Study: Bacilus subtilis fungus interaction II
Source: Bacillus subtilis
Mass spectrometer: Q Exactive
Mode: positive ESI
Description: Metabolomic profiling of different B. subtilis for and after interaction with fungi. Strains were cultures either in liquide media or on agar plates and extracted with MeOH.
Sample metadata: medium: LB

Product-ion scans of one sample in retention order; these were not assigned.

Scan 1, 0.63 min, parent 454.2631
84.0809 | 0.10
86.0965 | 0.03
110.0715 | 0.03
129.1023 | 0.32
169.1337 | 0.04
180.0770 | 0.06
183.1497 | 0.05
208.1081 | 0.04
211.1441 | 0.05
215.1393 | 1.00
222.1239 | 0.04
240.1343 | 0.12
244.1298 | 0.03
244.1659 | 0.05
254.1508 | 0.03
337.1870 | 0.03
341.2182 | 0.07
454.2640 | 0.26

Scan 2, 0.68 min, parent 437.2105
83.0605 | 0.02
86.0966 | 0.28
93.0450 | 0.02
95.0605 | 0.02
110.0714 | 0.92
156.0770 | 1.00
203.1028 | 0.05
235.1194 | 0.04
269.1606 | 0.03
290.1436 | 0.02
304.1763 | 0.03
322.1879 | 0.06
391.2093 | 0.05
392.2002 | 0.02
419.2029 | 0.04
437.2142 | 0.76

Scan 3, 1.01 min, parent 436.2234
86.0966 | 0.09
110.0714 | 1.00
155.0929 | 0.26
186.0874 | 0.08
211.1057 | 0.07
248.1143 | 0.10
249.0983 | 0.24
266.1249 | 0.37
287.1249 | 0.12
288.1089 | 0.28
299.1709 | 0.06
305.1352 | 0.23
308.1575 | 0.14
323.1462 | 0.25
391.1961 | 0.14
408.2360 | 0.22
419.1913 | 0.06
436.2195 | 0.61

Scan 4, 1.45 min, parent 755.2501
139.0868 | 0.41
167.0817 | 0.47
199.1078 | 0.39
209.0558 | 0.22
227.1033 | 0.65
229.1186 | 0.29
250.1188 | 0.18
254.1139 | 0.13
278.1138 | 0.18
296.0878 | 0.13
296.1230 | 1.00
344.1823 | 0.42
347.1355 | 0.12
365.1460 | 0.59
393.1411 | 0.30
413.2035 | 0.62
522.1842 | 0.36
639.2606 | 0.20

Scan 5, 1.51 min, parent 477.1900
110.0715 | 0.08
124.0393 | 0.04
138.0528 | 0.11
140.0684 | 0.05
150.0551 | 0.21
151.0630 | 0.19
157.0977 | 0.08
168.0659 | 0.06
214.0535 | 0.23
229.1550 | 0.68
235.0691 | 0.14
237.1214 | 0.37
249.0903 | 0.19
263.0640 | 0.15
281.0745 | 0.14
299.0908 | 0.07
378.1278 | 0.42
477.1955 | 1.00

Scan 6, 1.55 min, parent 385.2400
84.0810 | 0.04
86.0966 | 0.31
98.0602 | 0.05
116.0707 | 0.03
126.0551 | 0.03
129.1022 | 0.05
169.1338 | 0.44
171.1129 | 0.03
175.1191 | 0.05
183.1495 | 0.77
189.1236 | 0.26
197.1287 | 0.53
211.1444 | 0.48
253.1663 | 0.03
270.1816 | 0.04
272.1704 | 0.03
286.1761 | 1.00
310.2124 | 0.10

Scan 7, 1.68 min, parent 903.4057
138.0527 | 0.04
235.0698 | 0.02
237.1214 | 0.15
281.0732 | 0.04
306.1067 | 0.06
350.1335 | 0.17
378.1278 | 0.18
449.2005 | 0.70
477.1961 | 1.00

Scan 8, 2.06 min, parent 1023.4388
86.0966 | 0.09
127.0866 | 0.09
155.0816 | 0.59
186.1234 | 0.14
187.0714 | 0.03
197.1293 | 0.08
199.0718 | 0.15
229.1196 | 0.03
256.1295 | 0.10
284.0924 | 0.04
284.1241 | 1.00
297.0475 | 0.04
300.1545 | 0.04
369.2118 | 0.17
397.2093 | 0.27
496.2758 | 0.07
712.3534 | 0.14
810.3280 | 0.21

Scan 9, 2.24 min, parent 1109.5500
86.0965 | 0.11
126.0552 | 0.05
183.1498 | 0.04
195.1131 | 0.04
199.1071 | 0.04
211.1442 | 0.05
217.1187 | 0.41
229.1548 | 0.16
296.1601 | 0.08
314.1707 | 1.00
391.2354 | 0.06
419.2302 | 0.05
427.2552 | 0.11
617.3303 | 0.09
635.3403 | 0.05

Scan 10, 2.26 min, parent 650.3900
86.0966 | 0.21
126.0552 | 0.05
180.1130 | 0.08
181.0977 | 0.07
183.1496 | 0.07
208.1083 | 0.25
209.0918 | 0.07
211.1440 | 0.07
212.1027 | 0.07
215.1394 | 0.61
226.1192 | 0.08
276.1713 | 0.12
312.1913 | 1.00
322.1762 | 0.16
339.2034 | 0.13
425.2759 | 0.08
632.3762 | 0.21
650.3936 | 0.14

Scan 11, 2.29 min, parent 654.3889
86.0966 | 0.22
98.0601 | 0.05
126.0550 | 0.08
183.1493 | 0.22
195.1130 | 0.06
200.1395 | 0.14
211.1444 | 0.20
215.1398 | 0.03
228.1343 | 0.05
233.1498 | 0.04
245.1127 | 0.09
308.1964 | 0.09
312.1911 | 0.05
325.1863 | 0.04
326.2083 | 0.03
330.2025 | 0.12
409.2456 | 0.03
427.2556 | 1.00

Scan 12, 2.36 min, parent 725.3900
86.0965 | 0.13
167.0817 | 0.17
183.1494 | 0.77
184.1084 | 0.14
189.1239 | 0.10
195.0770 | 0.16
201.1234 | 0.13
211.1444 | 0.41
212.1031 | 1.00
244.1292 | 0.05
264.1335 | 0.07
286.1758 | 0.95
309.1559 | 0.10
377.2195 | 0.05
394.2444 | 0.07
405.2128 | 0.04
422.2397 | 0.14
497.2723 | 0.68

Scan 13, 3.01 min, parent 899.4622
110.0715 | 0.03
121.1472 | 0.04
160.0379 | 0.04
404.1562 | 0.26
446.2771 | 0.05
503.2234 | 0.06
855.4370 | 1.00
899.4641 | 0.90

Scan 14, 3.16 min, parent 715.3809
83.0456 | 0.02
86.0966 | 0.03
133.8314 | 0.02
176.0672 | 0.04
183.1494 | 0.04
229.1552 | 0.04
241.9583 | 0.02
336.1689 | 0.03
454.2380 | 0.03
534.3044 | 0.27
693.6307 | 0.03
715.3771 | 1.00

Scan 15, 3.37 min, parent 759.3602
148.0608 | 0.06
153.1025 | 0.08
181.0974 | 0.17
197.1287 | 0.04
229.1549 | 1.00
356.1468 | 0.05
386.1890 | 0.03
455.2160 | 0.26
597.9444 | 0.04
662.1195 | 0.04
740.6315 | 0.04

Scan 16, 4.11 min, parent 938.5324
93.0452 | 0.04
110.0712 | 1.00
155.0931 | 0.06
197.1039 | 0.06
225.0985 | 0.05
230.8700 | 0.03
248.1151 | 0.03
255.0983 | 0.04
255.8828 | 0.04
266.1280 | 0.05
271.1392 | 0.06
272.1224 | 0.04
280.2265 | 0.13
337.2477 | 0.13
357.1046 | 0.03
574.2621 | 0.03
901.8942 | 0.03
938.5306 | 0.31

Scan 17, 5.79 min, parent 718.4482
81.9205 | 0.05
220.1483 | 0.04
242.1550 | 0.08
251.7581 | 0.04
260.1646 | 0.05
270.1491 | 0.08
288.1601 | 0.15
292.1560 | 0.05
316.1566 | 0.05
334.1645 | 0.08
344.4132 | 0.04
505.5663 | 0.05
577.5191 | 0.21
658.4266 | 0.21
718.4506 | 1.00

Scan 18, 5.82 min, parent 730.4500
92.9852 | 0.03
184.0735 | 0.04
254.1535 | 0.10
255.1380 | 0.05
282.1487 | 0.11
300.1590 | 0.22
318.1707 | 0.06
328.1541 | 0.06
346.1651 | 0.14
364.1753 | 0.11
610.4020 | 0.04
624.6919 | 0.03
670.4274 | 0.13
730.4520 | 1.00

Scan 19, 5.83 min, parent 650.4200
102.8663 | 0.03
175.0434 | 0.05
205.0853 | 0.05
223.0963 | 0.05
284.1473 | 0.26
307.7620 | 0.03
326.1594 | 0.06
344.1701 | 0.04
396.2746 | 0.06
456.2969 | 0.07
478.2747 | 0.06
493.8340 | 0.04
508.3954 | 0.08
509.4560 | 0.13
568.4199 | 0.15
590.4000 | 0.56
650.4171 | 1.00

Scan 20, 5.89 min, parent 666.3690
157.8841 | 0.04
215.1445 | 0.04
221.0813 | 0.04
223.0527 | 0.21
279.1143 | 0.06
296.3564 | 0.04
325.6757 | 0.04
433.1534 | 0.05
509.1891 | 0.17
565.2447 | 0.06
621.3127 | 1.00

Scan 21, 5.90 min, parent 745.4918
134.0937 | 0.06
195.0033 | 0.82
203.1083 | 0.06
249.1613 | 0.09
277.1543 | 0.13
277.9570 | 0.05
305.6686 | 0.05
332.1468 | 0.05
379.2239 | 0.07
491.3474 | 0.13
583.5097 | 0.06
685.4748 | 0.57
745.4974 | 1.00

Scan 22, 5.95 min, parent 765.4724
219.1026 | 0.03
237.1139 | 0.03
247.0948 | 0.05
265.1075 | 0.07
283.1172 | 0.12
521.3972 | 1.00
705.4616 | 0.03
765.4734 | 0.31

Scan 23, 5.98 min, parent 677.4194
189.0904 | 0.06
191.0699 | 0.08
205.0855 | 0.07
207.1009 | 0.08
209.0800 | 0.06
219.0652 | 0.08
233.0811 | 0.15
235.0958 | 0.08
237.0757 | 0.13
251.0908 | 0.08
255.0856 | 0.08
261.0753 | 0.12
279.0861 | 0.18
293.1708 | 0.06
297.0968 | 0.16
505.2749 | 0.09
617.4032 | 0.22
677.4191 | 1.00

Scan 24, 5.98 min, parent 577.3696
121.1417 | 0.02
139.1231 | 0.05
223.1448 | 0.29
269.1487 | 0.16
291.9034 | 0.02
335.1972 | 0.03
353.2083 | 0.10
381.2738 | 0.09
465.2460 | 0.14
465.3314 | 0.12
577.3725 | 1.00

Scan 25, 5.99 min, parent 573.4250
83.0815 | 0.03
174.9035 | 0.04
214.7648 | 0.04
247.1058 | 0.16
248.0887 | 0.05
331.2332 | 0.05
359.2347 | 0.05
451.7525 | 0.04
461.2977 | 0.14
532.2645 | 0.48
573.4245 | 1.00

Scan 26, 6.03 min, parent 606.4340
84.0864 | 0.03
217.1222 | 0.04
244.9819 | 0.03
258.1487 | 0.15
276.1594 | 0.16
322.1639 | 0.04
434.1849 | 0.03
473.0968 | 0.03
494.3083 | 0.05
606.4324 | 1.00

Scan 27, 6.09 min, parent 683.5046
277.8424 | 0.05
278.1516 | 0.06
291.7975 | 0.05
308.1497 | 0.31
310.6828 | 0.07
335.2198 | 0.22
519.3652 | 1.00
596.6136 | 0.05
683.4990 | 0.91

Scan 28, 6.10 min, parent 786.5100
254.1547 | 0.14
255.1383 | 0.04
256.1722 | 0.03
272.1654 | 0.11
273.1502 | 0.03
282.1482 | 0.15
300.1588 | 0.22
310.1437 | 0.03
318.1711 | 0.09
328.1548 | 0.08
346.1660 | 0.13
364.1760 | 0.03
442.2198 | 0.04
554.3461 | 0.04
614.3733 | 0.04
666.4702 | 0.04
726.4942 | 0.15
786.5148 | 1.00

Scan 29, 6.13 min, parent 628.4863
161.0595 | 0.08
179.0704 | 0.11
207.0649 | 0.28
225.0759 | 1.00
238.1901 | 0.06
276.1593 | 0.09
281.1371 | 0.07
299.1494 | 0.08
304.1537 | 0.22
322.1647 | 0.62

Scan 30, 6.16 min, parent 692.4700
90.0049 | 0.06
210.8495 | 0.07
211.0604 | 0.09
238.7950 | 0.07
272.9190 | 0.06
284.1500 | 0.13
365.1483 | 0.07
401.0760 | 0.06
413.2085 | 0.09
423.7776 | 0.07
444.9148 | 0.08
551.5023 | 0.14
610.4729 | 0.07
632.4495 | 0.48
656.2487 | 0.08
692.4768 | 1.00

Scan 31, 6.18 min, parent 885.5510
85.0285 | 0.12
338.3236 | 0.03
631.3292 | 0.14
657.3465 | 0.05
885.5530 | 1.00

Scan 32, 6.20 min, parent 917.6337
108.9707 | 0.05
287.0915 | 0.11
289.1057 | 0.07
305.1015 | 0.08
315.0861 | 0.09
333.0967 | 0.10
351.1077 | 0.12
452.3564 | 0.05
492.7545 | 0.05
562.9056 | 0.05
745.4851 | 0.08
816.0237 | 0.06
857.5986 | 0.24
917.6363 | 1.00

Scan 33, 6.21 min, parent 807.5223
127.9714 | 0.05
198.9736 | 0.06
247.0967 | 0.24
265.1077 | 0.08
275.0902 | 0.10
293.1014 | 0.12
311.1132 | 0.27
529.0899 | 0.06
602.6772 | 0.06
747.4964 | 0.10
797.2495 | 0.06
807.5237 | 1.00

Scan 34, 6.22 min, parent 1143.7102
125.9216 | 0.04
203.1447 | 0.10
219.1747 | 1.00
221.7784 | 0.05
227.9357 | 0.06
303.8172 | 0.06
347.0553 | 0.05
465.1713 | 0.06
786.3104 | 0.07
820.4135 | 0.06
1143.7073 | 0.71

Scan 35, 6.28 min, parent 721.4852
221.0812 | 0.19
239.0923 | 0.08
249.0759 | 0.19
267.0865 | 0.29
285.0969 | 0.15
721.4859 | 1.00

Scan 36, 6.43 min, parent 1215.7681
112.0633 | 0.05
203.1450 | 0.07
207.7709 | 0.06
219.1748 | 1.00
259.1696 | 0.08
301.0817 | 0.06
369.2023 | 0.24
380.8308 | 0.07
403.0879 | 0.06
427.2455 | 0.10
935.4958 | 0.07
1094.2067 | 0.10
1215.7635 | 0.97

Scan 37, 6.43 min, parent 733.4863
189.0916 | 0.14
205.0861 | 0.41
215.0697 | 0.14
216.0724 | 0.14
217.0857 | 0.15
233.0815 | 0.80
234.0844 | 0.45
251.0929 | 0.19
252.0952 | 0.25
261.0758 | 0.52
262.0795 | 0.42
279.0852 | 1.00
280.0906 | 0.22
297.0971 | 0.62
298.0993 | 0.23
562.3455 | 0.18
622.3763 | 0.16
674.4695 | 0.64

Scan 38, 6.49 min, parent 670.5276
120.9660 | 0.07
163.0756 | 0.35
164.0084 | 0.19
179.0714 | 0.08
181.0497 | 0.75
181.0857 | 0.08
186.2166 | 0.05
207.0658 | 0.33
209.0812 | 0.39
235.0600 | 0.31
253.0705 | 1.00
309.1340 | 0.36
529.4202 | 0.07

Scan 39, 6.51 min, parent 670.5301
120.9662 | 0.05
153.0553 | 0.08
155.9876 | 0.05
163.0759 | 0.19
164.0087 | 0.18
181.0497 | 0.69
181.0860 | 0.06
207.0658 | 0.19
209.0812 | 0.25
221.2378 | 0.04
225.0750 | 0.05
235.0611 | 0.09
253.0710 | 1.00
309.1335 | 0.46
327.1446 | 0.16
338.9679 | 0.05
457.8813 | 0.04
627.4100 | 0.05

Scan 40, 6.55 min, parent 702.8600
90.9766 | 0.37
158.9641 | 0.43
175.1800 | 0.03
226.9517 | 1.00
300.8651 | 0.03
362.9264 | 0.16
646.7006 | 0.03

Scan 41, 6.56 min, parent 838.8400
90.9768 | 0.25
116.9884 | 0.03
158.9643 | 0.47
164.1565 | 0.04
226.9518 | 1.00
294.9409 | 0.04
331.9002 | 0.03
362.9275 | 0.19
430.9146 | 0.18
473.4629 | 0.03
500.9391 | 0.03
525.6329 | 0.03
663.0560 | 0.03
675.7832 | 0.04
698.9191 | 0.04
777.4073 | 0.03

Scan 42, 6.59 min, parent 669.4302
235.9913 | 0.05
253.2448 | 0.05
259.1643 | 0.99
299.1948 | 1.00
333.2016 | 0.09
373.2347 | 0.06
569.4147 | 0.26
620.6212 | 0.05
669.4341 | 0.70

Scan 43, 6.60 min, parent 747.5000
91.9317 | 0.02
159.0809 | 0.03
177.0908 | 0.04
187.0752 | 0.04
189.0907 | 0.03
205.0864 | 0.24
223.0969 | 0.08
233.0812 | 0.12
238.9049 | 0.02
251.0917 | 0.54
269.1017 | 0.23
290.7282 | 0.02
575.3527 | 0.04
687.4803 | 0.10
732.0479 | 0.02
747.5020 | 1.00

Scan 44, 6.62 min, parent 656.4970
109.1008 | 0.01
120.9663 | 0.02
123.9719 | 0.01
149.8307 | 0.01
164.0082 | 0.05
222.0862 | 0.01
276.1220 | 0.01
320.1109 | 0.05
370.2366 | 0.01
388.2449 | 0.02
432.2367 | 0.15
542.9232 | 0.01
544.3617 | 0.26
656.4875 | 1.00

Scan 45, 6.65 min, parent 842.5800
128.1120 | 0.05
202.0889 | 0.05
254.1544 | 0.08
272.1684 | 0.06
282.1500 | 0.07
300.1589 | 0.26
346.1662 | 0.21
387.6549 | 0.05
558.6061 | 0.07
609.1771 | 0.07
637.4009 | 0.06
670.4266 | 0.07
711.8667 | 0.06
782.5510 | 0.22
842.5800 | 1.00

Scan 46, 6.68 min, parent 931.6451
84.8883 | 0.05
87.8713 | 0.05
125.1018 | 0.05
213.0910 | 0.23
228.2275 | 0.06
231.1018 | 0.13
241.0877 | 0.10
259.0960 | 0.40
277.1067 | 0.10
287.0920 | 0.13
305.1023 | 0.25
307.9417 | 0.05
323.1120 | 0.23
871.6216 | 0.22
931.6498 | 1.00

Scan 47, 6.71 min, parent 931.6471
185.0981 | 0.05
213.0906 | 0.10
231.1026 | 0.08
241.0861 | 0.06
259.0959 | 0.31
277.1075 | 0.18
287.0919 | 0.16
305.1016 | 0.17
323.1132 | 0.42
489.7764 | 0.04
811.6193 | 0.05
908.8427 | 0.05
931.6440 | 1.00

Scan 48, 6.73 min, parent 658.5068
120.9659 | 0.10
164.0089 | 0.09
265.8115 | 0.02
416.2422 | 0.02
434.2539 | 0.09
495.4422 | 0.02
517.4252 | 0.03
546.3759 | 0.17
658.5026 | 1.00

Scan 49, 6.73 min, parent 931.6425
105.0453 | 0.04
126.1172 | 0.05
213.0905 | 0.19
231.1017 | 0.10
241.0864 | 0.16
249.1128 | 0.05
259.0965 | 0.27
277.1070 | 0.08
287.0919 | 0.21
305.1014 | 0.10
323.1129 | 0.26
345.4208 | 0.05
350.6878 | 0.05
378.8341 | 0.05
762.9738 | 0.05
829.2547 | 0.05
871.6189 | 0.06
931.6522 | 1.00

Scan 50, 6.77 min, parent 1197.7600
203.1067 | 0.35
219.1744 | 1.00
259.1693 | 0.70
323.6777 | 0.05
458.8285 | 0.05
522.3019 | 0.06
624.8760 | 0.06
690.8117 | 0.06
876.6761 | 0.07
1197.7561 | 0.92

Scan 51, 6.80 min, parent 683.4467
105.0063 | 0.03
134.0380 | 0.04
137.0187 | 0.08
144.9872 | 0.05
162.9980 | 0.08
259.1645 | 0.59
273.1803 | 0.56
299.1957 | 0.64
311.8314 | 0.04
313.2112 | 0.63
333.2017 | 0.14
398.9447 | 0.04
429.2261 | 0.04
583.4326 | 0.21
683.4467 | 1.00

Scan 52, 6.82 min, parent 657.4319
125.9441 | 0.02
137.0186 | 0.04
162.9982 | 0.04
164.0085 | 0.03
245.1484 | 0.40
252.9804 | 0.03
259.1642 | 0.58
287.1956 | 0.76
301.1764 | 0.04
301.2102 | 0.47
315.1913 | 0.03
319.1863 | 0.04
333.2002 | 0.09
361.2335 | 0.12
433.4718 | 0.03
524.1193 | 0.03
557.4150 | 0.38
657.4300 | 1.00

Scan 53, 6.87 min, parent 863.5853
82.9405 | 0.06
116.9092 | 0.05
160.8802 | 0.06
219.1028 | 0.13
229.0869 | 0.08
247.0966 | 0.30
265.1050 | 0.08
268.7198 | 0.06
275.0914 | 0.08
293.1014 | 0.13
311.1131 | 0.28
329.7608 | 0.06
451.7509 | 0.07
703.6772 | 0.07
803.5644 | 0.09
863.5895 | 1.00

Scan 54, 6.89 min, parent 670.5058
120.9659 | 0.21
164.0089 | 0.22
193.0058 | 0.04
201.1705 | 0.05
316.1169 | 0.05
558.3730 | 0.21
636.4222 | 0.05
670.5034 | 1.00

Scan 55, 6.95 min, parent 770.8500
90.9768 | 0.36
158.9644 | 0.40
190.9642 | 0.02
226.9519 | 1.00
294.9402 | 0.02
297.1465 | 0.02
362.9256 | 0.27
430.9147 | 0.10
432.5018 | 0.02
484.4248 | 0.02

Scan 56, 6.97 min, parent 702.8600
90.9768 | 0.38
120.1070 | 0.03
158.9644 | 0.49
226.9518 | 1.00
250.1089 | 0.02
294.9393 | 0.03
362.9250 | 0.17

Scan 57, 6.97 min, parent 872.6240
91.9311 | 0.04
193.8442 | 0.03
226.9537 | 0.03
242.1541 | 0.05
244.1695 | 0.03
266.8476 | 0.04
270.1488 | 0.05
272.1648 | 0.12
288.1603 | 0.06
362.1585 | 0.04
521.0488 | 0.03
700.4677 | 0.07
812.5970 | 0.12
872.6218 | 1.00

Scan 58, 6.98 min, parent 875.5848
102.0946 | 0.04
189.0090 | 0.04
212.8489 | 0.04
213.0911 | 0.05
231.1019 | 0.13
238.9392 | 0.04
241.0858 | 0.07
259.0951 | 0.28
277.1061 | 0.05
287.0897 | 0.05
295.1986 | 0.04
305.0709 | 0.04
305.0999 | 0.32
323.1129 | 0.17
470.8921 | 0.04
815.5591 | 0.06
875.5862 | 1.00

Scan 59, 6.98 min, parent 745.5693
77.9241 | 0.02
113.1469 | 0.02
195.0031 | 0.52
313.0176 | 0.03
378.9026 | 0.02
409.1866 | 0.03
521.3085 | 0.13
551.5045 | 0.04
633.4338 | 0.30
745.5607 | 1.00

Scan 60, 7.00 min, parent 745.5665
195.0031 | 0.39
408.2085 | 0.02
454.4636 | 0.02
502.8311 | 0.02
509.8908 | 0.02
521.3132 | 0.11
551.5056 | 0.02
562.9488 | 0.02
633.4322 | 0.15
745.5609 | 1.00
